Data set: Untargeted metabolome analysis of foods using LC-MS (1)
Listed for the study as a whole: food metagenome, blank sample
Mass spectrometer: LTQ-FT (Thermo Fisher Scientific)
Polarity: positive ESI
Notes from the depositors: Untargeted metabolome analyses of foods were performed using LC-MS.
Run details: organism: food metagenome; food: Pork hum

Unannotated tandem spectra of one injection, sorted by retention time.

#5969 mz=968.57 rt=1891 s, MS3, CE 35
| m/z | rel. int. |
|---|---|
| 457.31 | 999 |
| 893.69 | 207 |
| 421.40 | 172 |
| 950.85 | 169 |
| 668.58 | 124 |
| 641.58 | 112 |
| 440.37 | 108 |
| 890.93 | 74 |
| 932.33 | 73 |
| 312.33 | 63 |
| 938.77 | 60 |
| 439.70 | 56 |
| 780.81 | 33 |
| 329.35 | 33 |
| 397.35 | 31 |

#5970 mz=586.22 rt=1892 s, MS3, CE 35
| m/z | rel. int. |
|---|---|
| 568.30 | 999 |
| 567.39 | 483 |
| 473.24 | 430 |
| 439.15 | 293 |
| 374.07 | 152 |
| 561.61 | 128 |
| 245.09 | 122 |
| 550.14 | 108 |
| 340.27 | 82 |
| 411.19 | 79 |
| 424.11 | 72 |
| 312.43 | 69 |
| 229.21 | 59 |
| 540.36 | 59 |
| 522.18 | 57 |
| 376.24 | 47 |
| 468.96 | 42 |
| 421.26 | 42 |
| 558.57 | 34 |
| 258.78 | 34 |
| 328.22 | 32 |
| 357.17 | 31 |

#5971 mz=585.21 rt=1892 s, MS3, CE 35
| m/z | rel. int. |
|---|---|
| 567.58 | 999 |
| 539.01 | 428 |
| 262.12 | 356 |
| 438.17 | 272 |
| 375.11 | 240 |
| 358.19 | 204 |
| 312.41 | 200 |
| 439.28 | 195 |
| 568.38 | 146 |
| 548.01 | 132 |
| 552.26 | 130 |
| 393.05 | 65 |
| 323.26 | 63 |
| 410.15 | 55 |
| 245.09 | 47 |

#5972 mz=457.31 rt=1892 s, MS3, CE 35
| m/z | rel. int. |
|---|---|
| 439.43 | 999 |
| 364.11 | 450 |
| 440.49 | 375 |
| 232.25 | 303 |
| 421.46 | 116 |
| 379.53 | 72 |
| 305.09 | 63 |
| 329.61 | 47 |
| 397.32 | 47 |

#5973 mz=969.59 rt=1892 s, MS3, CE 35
| m/z | rel. int. |
|---|---|
| 951.75 | 999 |
| 457.47 | 900 |
| 458.41 | 703 |
| 925.53 | 636 |
| 441.32 | 390 |
| 310.23 | 241 |
| 398.33 | 237 |
| 895.43 | 203 |
| 487.47 | 199 |
| 329.21 | 184 |
| 774.52 | 170 |
| 538.31 | 166 |
| 530.04 | 166 |
| 417.68 | 161 |
| 342.38 | 135 |
| 440.27 | 119 |
| 839.50 | 109 |
| 856.66 | 89 |
| 573.81 | 51 |
| 806.54 | 47 |
| 411.45 | 43 |

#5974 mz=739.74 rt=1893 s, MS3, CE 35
| m/z | rel. int. |
|---|---|
| 730.54 | 999 |
| 731.19 | 950 |
| 721.83 | 441 |
| 671.10 | 421 |
| 716.94 | 166 |
| 662.27 | 131 |
| 683.41 | 119 |
| 725.98 | 115 |
| 722.64 | 109 |
| 672.07 | 89 |
| 680.95 | 62 |
| 676.50 | 57 |
| 674.45 | 56 |
| 590.26 | 55 |
| 577.90 | 49 |
| 654.51 | 47 |
| 330.30 | 44 |
| 552.74 | 43 |
| 668.06 | 42 |
| 471.38 | 35 |
| 347.97 | 35 |
| 331.09 | 34 |
| 228.82 | 33 |
| 696.51 | 33 |
| 706.63 | 33 |
| 637.48 | 33 |

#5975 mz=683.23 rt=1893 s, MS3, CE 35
| m/z | rel. int. |
|---|---|
| 674.24 | 999 |
| 614.71 | 321 |
| 665.41 | 123 |
| 675.16 | 110 |
| 668.92 | 100 |
| 666.08 | 64 |
| 235.23 | 61 |
| 589.70 | 59 |
| 633.44 | 53 |
| 596.46 | 46 |
| 330.26 | 35 |
| 619.28 | 32 |

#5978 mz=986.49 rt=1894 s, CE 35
| m/z | rel. int. |
|---|---|
| 457.43 | 999 |
| 968.58 | 474 |
| 439.41 | 176 |
| 942.59 | 171 |
| 911.55 | 110 |
| 440.41 | 93 |
| 929.72 | 64 |
| 312.37 | 51 |
| 329.16 | 50 |
| 952.48 | 43 |
| 961.35 | 39 |
| 891.70 | 38 |
| 956.69 | 36 |
| 944.39 | 33 |
| 908.75 | 30 |

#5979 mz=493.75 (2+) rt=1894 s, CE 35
| m/z | rel. int. |
|---|---|
| 659.35 | 999 |
| 484.83 | 990 |
| 329.22 | 524 |
| 415.16 | 328 |
| 572.51 | 323 |
| 328.04 | 317 |
| 658.13 | 308 |
| 437.31 | 214 |
| 310.13 | 169 |
| 457.40 | 128 |
| 456.25 | 119 |
| 530.17 | 111 |
| 772.54 | 105 |
| 475.80 | 101 |
| 485.49 | 98 |
| 574.94 | 95 |
| 512.13 | 85 |
| 576.30 | 66 |
| 481.71 | 63 |
| 545.24 | 55 |
| 299.94 | 44 |
| 447.30 | 40 |
| 386.74 | 39 |
| 483.84 | 37 |
| 449.71 | 37 |
| 571.81 | 36 |
| 602.88 | 35 |
| 575.56 | 34 |

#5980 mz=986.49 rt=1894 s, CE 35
| m/z | rel. int. |
|---|---|
| 457.29 | 999 |
| 968.55 | 534 |
| 969.51 | 412 |
| 942.55 | 259 |
| 439.28 | 240 |
| 440.37 | 234 |
| 458.46 | 211 |
| 911.57 | 166 |
| 943.46 | 88 |
| 422.25 | 76 |
| 970.47 | 66 |
| 312.29 | 60 |
| 330.23 | 56 |
| 957.60 | 43 |
| 364.24 | 43 |
| 912.58 | 43 |
| 640.39 | 43 |
| 772.58 | 42 |
| 929.68 | 42 |
| 830.90 | 41 |
| 886.65 | 41 |
| 883.51 | 40 |
| 838.92 | 40 |
| 329.23 | 39 |
| 415.44 | 39 |
| 642.28 | 37 |
| 923.54 | 37 |
| 346.42 | 37 |

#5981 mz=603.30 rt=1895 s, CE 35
| m/z | rel. int. |
|---|---|
| 586.26 | 999 |
| 585.28 | 900 |
| 568.33 | 726 |
| 375.23 | 649 |
| 593.82 | 485 |
| 557.17 | 334 |
| 439.23 | 326 |
| 358.15 | 321 |
| 567.37 | 306 |
| 262.02 | 294 |
| 581.80 | 278 |
| 579.44 | 256 |
| 438.18 | 240 |
| 456.28 | 235 |
| 591.73 | 159 |
| 228.12 | 155 |
| 594.61 | 151 |
| 558.46 | 150 |
| 566.14 | 148 |
| 583.56 | 147 |
| 245.14 | 146 |
| 473.13 | 146 |
| 531.35 | 139 |
| 342.12 | 132 |
| 357.31 | 114 |
| 584.55 | 113 |
| 545.42 | 111 |
| 590.92 | 107 |

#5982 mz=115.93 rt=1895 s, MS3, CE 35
| m/z | rel. int. |
|---|---|
| 69.97 | 999 |

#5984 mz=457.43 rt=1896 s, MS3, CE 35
| m/z | rel. int. |
|---|---|
| 439.37 | 999 |
| 440.36 | 508 |
| 232.18 | 233 |
| 422.32 | 137 |
| 364.28 | 101 |
| 382.46 | 69 |
| 421.40 | 33 |

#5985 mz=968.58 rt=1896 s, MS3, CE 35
| m/z | rel. int. |
|---|---|
| 457.48 | 999 |
| 439.27 | 916 |
| 777.49 | 740 |
| 878.47 | 605 |
| 924.51 | 514 |
| 950.58 | 512 |
| 737.65 | 431 |
| 906.33 | 341 |
| 549.79 | 296 |
| 379.44 | 259 |
| 524.34 | 196 |
| 865.73 | 195 |
| 494.29 | 194 |
| 330.16 | 157 |
| 911.58 | 147 |
| 932.53 | 138 |
| 352.25 | 137 |
| 440.63 | 118 |
| 312.35 | 100 |
| 464.47 | 89 |

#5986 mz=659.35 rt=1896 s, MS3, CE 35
| m/z | rel. int. |
|---|---|
| 457.36 | 999 |
| 440.27 | 151 |
| 642.33 | 145 |
| 423.34 | 60 |
| 439.30 | 50 |
| 329.44 | 42 |
| 242.19 | 40 |
| 365.24 | 35 |
| 584.56 | 33 |
| 364.49 | 33 |

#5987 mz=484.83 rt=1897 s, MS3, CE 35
| m/z | rel. int. |
|---|---|
| 475.83 | 999 |
| 282.27 | 763 |
| 310.15 | 696 |
| 329.20 | 209 |
| 428.29 | 183 |
| 397.17 | 136 |
| 457.28 | 121 |
| 447.33 | 85 |
| 137.44 | 46 |
| 440.43 | 31 |

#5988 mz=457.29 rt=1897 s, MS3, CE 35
| m/z | rel. int. |
|---|---|
| 439.38 | 999 |
| 440.29 | 199 |
| 232.19 | 192 |
| 364.11 | 189 |
| 422.46 | 65 |
| 423.45 | 37 |
| 233.19 | 32 |

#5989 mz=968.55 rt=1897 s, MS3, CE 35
| m/z | rel. int. |
|---|---|
| 457.42 | 999 |
| 537.67 | 712 |
| 924.72 | 633 |
| 950.71 | 468 |
| 545.21 | 429 |
| 821.00 | 417 |
| 938.88 | 391 |
| 379.18 | 384 |
| 643.51 | 376 |
| 440.19 | 305 |
| 371.29 | 295 |
| 458.23 | 228 |
| 691.63 | 207 |
| 680.40 | 167 |
| 422.56 | 164 |
| 763.30 | 157 |
| 355.45 | 119 |
| 754.84 | 92 |
| 529.57 | 85 |
| 929.89 | 50 |

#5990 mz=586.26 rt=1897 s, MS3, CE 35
| m/z | rel. int. |
|---|---|
| 568.33 | 999 |
| 340.33 | 611 |
| 374.00 | 603 |
| 540.01 | 308 |
| 473.08 | 299 |
| 567.66 | 283 |
| 358.35 | 276 |
| 439.33 | 259 |
| 253.27 | 246 |
| 438.10 | 226 |
| 387.45 | 226 |
| 244.83 | 185 |
| 455.37 | 177 |
| 394.13 | 175 |
| 328.27 | 155 |
| 522.16 | 145 |
| 487.48 | 120 |
| 486.53 | 113 |
| 205.86 | 111 |
| 472.15 | 93 |
| 441.22 | 77 |
| 356.92 | 76 |
| 397.71 | 67 |
| 225.96 | 65 |
| 550.15 | 62 |
| 262.05 | 53 |
| 403.22 | 45 |

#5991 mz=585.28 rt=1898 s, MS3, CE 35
| m/z | rel. int. |
|---|---|
| 567.66 | 999 |
| 438.33 | 943 |
| 357.32 | 528 |
| 512.39 | 411 |
| 375.77 | 360 |
| 358.52 | 285 |
| 292.02 | 242 |
| 568.57 | 234 |
| 373.53 | 214 |
| 212.94 | 58 |

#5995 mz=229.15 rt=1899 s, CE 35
| m/z | rel. int. |
|---|---|
| 185.12 | 999 |
| 213.06 | 828 |
| 131.99 | 494 |
| 71.98 | 439 |

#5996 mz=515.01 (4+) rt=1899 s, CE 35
| m/z | rel. int. |
|---|---|
| 487.08 | 999 |
| 649.04 | 684 |
| 616.60 | 414 |
| 1982.48 | 169 |
| 1925.98 | 123 |
| 637.87 | 110 |
| 464.19 | 106 |
| 1995.96 | 86 |
| 1988.35 | 69 |
| 1978.79 | 67 |
| 695.65 | 60 |
| 506.60 | 60 |
| 455.43 | 56 |
| 1921.36 | 52 |
| 600.38 | 50 |
| 1941.22 | 49 |
| 643.86 | 49 |
| 1981.52 | 48 |
| 1985.64 | 43 |
| 570.61 | 41 |
| 586.89 | 41 |
| 1997.20 | 40 |
| 544.03 | 39 |
| 462.99 | 38 |
| 1979.69 | 37 |
| 1958.64 | 35 |
| 627.26 | 34 |
| 487.99 | 33 |

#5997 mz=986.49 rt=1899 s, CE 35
| m/z | rel. int. |
|---|---|
| 457.37 | 999 |
| 968.66 | 443 |
| 969.58 | 440 |
| 458.45 | 330 |
| 943.49 | 232 |
| 439.33 | 148 |
| 440.35 | 146 |
| 912.60 | 134 |
| 942.45 | 120 |
| 312.06 | 119 |
| 441.35 | 90 |
| 554.49 | 73 |
| 930.45 | 67 |
| 956.37 | 64 |
| 970.62 | 51 |
| 928.09 | 50 |
| 422.30 | 50 |
| 329.11 | 50 |
| 948.91 | 48 |
| 950.76 | 44 |
| 415.03 | 42 |
| 298.06 | 40 |
| 938.74 | 39 |
| 538.42 | 39 |
| 944.57 | 39 |
| 856.34 | 36 |
| 926.74 | 34 |
| 945.41 | 33 |

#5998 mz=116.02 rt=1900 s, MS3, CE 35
| m/z | rel. int. |
|---|---|
| 69.88 | 999 |

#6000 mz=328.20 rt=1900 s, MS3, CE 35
| m/z | rel. int. |
|---|---|
| 221.97 | 999 |
| 300.18 | 320 |
| 208.08 | 68 |
| 286.12 | 40 |

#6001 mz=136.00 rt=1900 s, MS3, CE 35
| m/z | rel. int. |
|---|---|
| 118.92 | 999 |

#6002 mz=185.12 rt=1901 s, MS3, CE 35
| m/z | rel. int. |
|---|---|
| 85.99 | 999 |
| 113.95 | 278 |
| 72.01 | 135 |

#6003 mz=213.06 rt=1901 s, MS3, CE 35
| m/z | rel. int. |
|---|---|
| 185.01 | 999 |

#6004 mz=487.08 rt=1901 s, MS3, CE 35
| m/z | rel. int. |
|---|---|
| 464.17 | 999 |
| 455.42 | 454 |
| 464.81 | 258 |
| 427.86 | 151 |
| 240.10 | 117 |
| 241.06 | 85 |
| 472.46 | 78 |
| 169.09 | 74 |
| 299.52 | 73 |
| 269.95 | 70 |
| 223.26 | 61 |
| 462.96 | 58 |
| 460.83 | 54 |
| 478.57 | 54 |
| 259.24 | 52 |
| 298.11 | 47 |
| 344.87 | 45 |
| 428.57 | 40 |
| 338.29 | 40 |
| 403.59 | 38 |
| 332.82 | 33 |
| 232.11 | 32 |
| 456.43 | 31 |

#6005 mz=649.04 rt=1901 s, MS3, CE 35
| m/z | rel. int. |
|---|---|
| 512.74 | 999 |
| 637.43 | 884 |
| 513.34 | 645 |
| 566.99 | 540 |
| 455.30 | 524 |
| 628.02 | 446 |
| 416.47 | 380 |
| 555.43 | 377 |
| 456.02 | 340 |
| 606.67 | 321 |
| 587.04 | 266 |
| 427.35 | 260 |
| 504.47 | 256 |
| 627.18 | 243 |
| 587.77 | 243 |
| 490.76 | 185 |
| 616.51 | 159 |
| 389.82 | 113 |
| 556.53 | 95 |
| 428.63 | 79 |
| 617.26 | 72 |
| 367.08 | 57 |
| 409.11 | 57 |
| 557.59 | 49 |

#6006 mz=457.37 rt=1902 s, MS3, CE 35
| m/z | rel. int. |
|---|---|
| 439.38 | 999 |
| 440.35 | 548 |
| 422.40 | 245 |
| 232.13 | 231 |
| 364.30 | 165 |
| 441.33 | 121 |
| 329.52 | 81 |
| 395.55 | 56 |

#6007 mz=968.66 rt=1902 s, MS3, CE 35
| m/z | rel. int. |
|---|---|
| 761.97 | 999 |
| 457.47 | 557 |
| 951.52 | 541 |
| 926.55 | 384 |
| 924.34 | 216 |
| 635.98 | 151 |
| 772.52 | 145 |
| 346.06 | 124 |
| 506.31 | 108 |
| 950.32 | 101 |
| 642.51 | 88 |
| 573.69 | 82 |
| 690.22 | 65 |
| 439.61 | 62 |
| 911.67 | 43 |
| 458.15 | 35 |

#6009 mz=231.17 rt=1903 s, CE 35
| m/z | rel. int. |
|---|---|
| 185.11 | 999 |
| 213.08 | 731 |
| 132.01 | 497 |
| 71.99 | 429 |
| 202.75 | 35 |
| 86.03 | 31 |

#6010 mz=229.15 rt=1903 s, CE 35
| m/z | rel. int. |
|---|---|
| 115.97 | 999 |
| 183.11 | 306 |
| 69.87 | 297 |
| 210.98 | 94 |

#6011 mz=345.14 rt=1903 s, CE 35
| m/z | rel. int. |
|---|---|
| 328.14 | 999 |
| 135.94 | 624 |
| 182.06 | 276 |
| 222.02 | 177 |
| 299.24 | 142 |
| 326.96 | 72 |
| 164.97 | 50 |
| 300.23 | 47 |

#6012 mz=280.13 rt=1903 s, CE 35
| m/z | rel. int. |
|---|---|
| 263.02 | 999 |
| 262.07 | 575 |
| 245.07 | 68 |
| 234.06 | 53 |
| 166.03 | 32 |

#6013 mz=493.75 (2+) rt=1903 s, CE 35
| m/z | rel. int. |
|---|---|
| 484.95 | 999 |
| 659.42 | 779 |
| 329.31 | 448 |
| 572.32 | 310 |
| 328.05 | 273 |
| 658.07 | 273 |
| 415.10 | 237 |
| 576.45 | 188 |
| 660.39 | 171 |
| 456.39 | 161 |
| 457.44 | 117 |
| 437.24 | 111 |
| 512.10 | 104 |
| 310.03 | 91 |
| 476.00 | 90 |
| 437.94 | 87 |
| 330.33 | 81 |
| 772.50 | 74 |
| 530.05 | 68 |
| 573.36 | 54 |
| 641.32 | 51 |
| 486.09 | 51 |
| 640.33 | 44 |
| 642.42 | 41 |
| 386.73 | 38 |
| 482.38 | 36 |
| 311.11 | 36 |
| 447.27 | 34 |

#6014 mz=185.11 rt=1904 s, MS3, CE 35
| m/z | rel. int. |
|---|---|
| 86.05 | 999 |
| 72.02 | 227 |
| 114.11 | 208 |
| 156.90 | 62 |
| 156.25 | 55 |

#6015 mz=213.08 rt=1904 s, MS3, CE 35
| m/z | rel. int. |
|---|---|
| 185.01 | 999 |
| 169.02 | 56 |

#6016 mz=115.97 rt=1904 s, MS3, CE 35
| m/z | rel. int. |
|---|---|
| 69.99 | 999 |

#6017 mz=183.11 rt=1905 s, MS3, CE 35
| m/z | rel. int. |
|---|---|
| 69.96 | 999 |
| 86.04 | 407 |
| 167.49 | 102 |

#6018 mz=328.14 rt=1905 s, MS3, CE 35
| m/z | rel. int. |
|---|---|
| 222.12 | 999 |
| 300.11 | 284 |
| 208.08 | 56 |
| 281.95 | 33 |

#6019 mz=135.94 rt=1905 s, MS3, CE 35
| m/z | rel. int. |
|---|---|
| 118.98 | 999 |

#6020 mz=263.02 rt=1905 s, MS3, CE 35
| m/z | rel. int. |
|---|---|
| 246.12 | 999 |
| 245.12 | 425 |
| 221.00 | 328 |
| 234.18 | 38 |

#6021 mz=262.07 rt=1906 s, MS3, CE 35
| m/z | rel. int. |
|---|---|
| 245.05 | 999 |
| 234.11 | 315 |

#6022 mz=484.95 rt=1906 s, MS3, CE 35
| m/z | rel. int. |
|---|---|
| 476.21 | 999 |
| 310.11 | 890 |
| 282.12 | 654 |
| 329.33 | 392 |
| 397.34 | 344 |
| 457.59 | 213 |
| 283.27 | 160 |
| 311.10 | 133 |
| 466.43 | 100 |
| 456.92 | 88 |
| 399.81 | 81 |
| 197.03 | 68 |
| 377.71 | 46 |
| 330.33 | 43 |
| 285.15 | 41 |
| 386.96 | 32 |

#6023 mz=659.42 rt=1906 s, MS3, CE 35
| m/z | rel. int. |
|---|---|
| 457.40 | 999 |
| 439.38 | 116 |
| 440.30 | 66 |
| 329.30 | 56 |
| 312.41 | 42 |
| 624.42 | 39 |
| 364.32 | 32 |

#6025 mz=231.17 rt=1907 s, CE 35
| m/z | rel. int. |
|---|---|
| 185.08 | 999 |
| 213.08 | 672 |
| 132.01 | 582 |
| 72.00 | 532 |
| 202.82 | 43 |
| 86.04 | 32 |

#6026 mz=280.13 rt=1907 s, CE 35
| m/z | rel. int. |
|---|---|
| 263.00 | 999 |
| 262.10 | 573 |
| 245.09 | 86 |
| 234.07 | 55 |
| 166.07 | 43 |

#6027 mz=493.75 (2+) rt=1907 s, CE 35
| m/z | rel. int. |
|---|---|
| 484.98 | 999 |
| 659.42 | 704 |
| 329.27 | 350 |
| 572.38 | 262 |
| 328.08 | 258 |
| 658.16 | 213 |
| 660.37 | 202 |
| 415.11 | 200 |
| 576.30 | 158 |
| 310.10 | 104 |
| 456.27 | 103 |
| 457.29 | 95 |
| 476.08 | 91 |
| 437.20 | 88 |
| 772.55 | 66 |
| 530.20 | 65 |
| 512.09 | 65 |
| 437.86 | 62 |
| 573.51 | 50 |
| 547.73 | 49 |
| 386.97 | 46 |
| 458.35 | 38 |
| 641.34 | 38 |
| 214.94 | 37 |
| 567.29 | 30 |

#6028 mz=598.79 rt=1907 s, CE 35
| m/z | rel. int. |
|---|---|
| 590.01 | 999 |
| 524.30 | 462 |
| 583.76 | 393 |
| 533.35 | 322 |
| 586.53 | 308 |
| 571.87 | 253 |
| 517.35 | 220 |
| 560.59 | 210 |
| 515.36 | 184 |
| 580.95 | 167 |
| 389.32 | 148 |
| 488.57 | 136 |
| 561.33 | 130 |
| 582.51 | 125 |
| 592.67 | 124 |
| 575.95 | 112 |
| 460.09 | 105 |
| 371.35 | 104 |
| 581.77 | 100 |
| 589.08 | 98 |
| 585.56 | 87 |
| 240.05 | 85 |
| 503.02 | 84 |
| 515.98 | 82 |
| 558.82 | 76 |
| 555.85 | 75 |
| 261.23 | 73 |
| 568.10 | 72 |
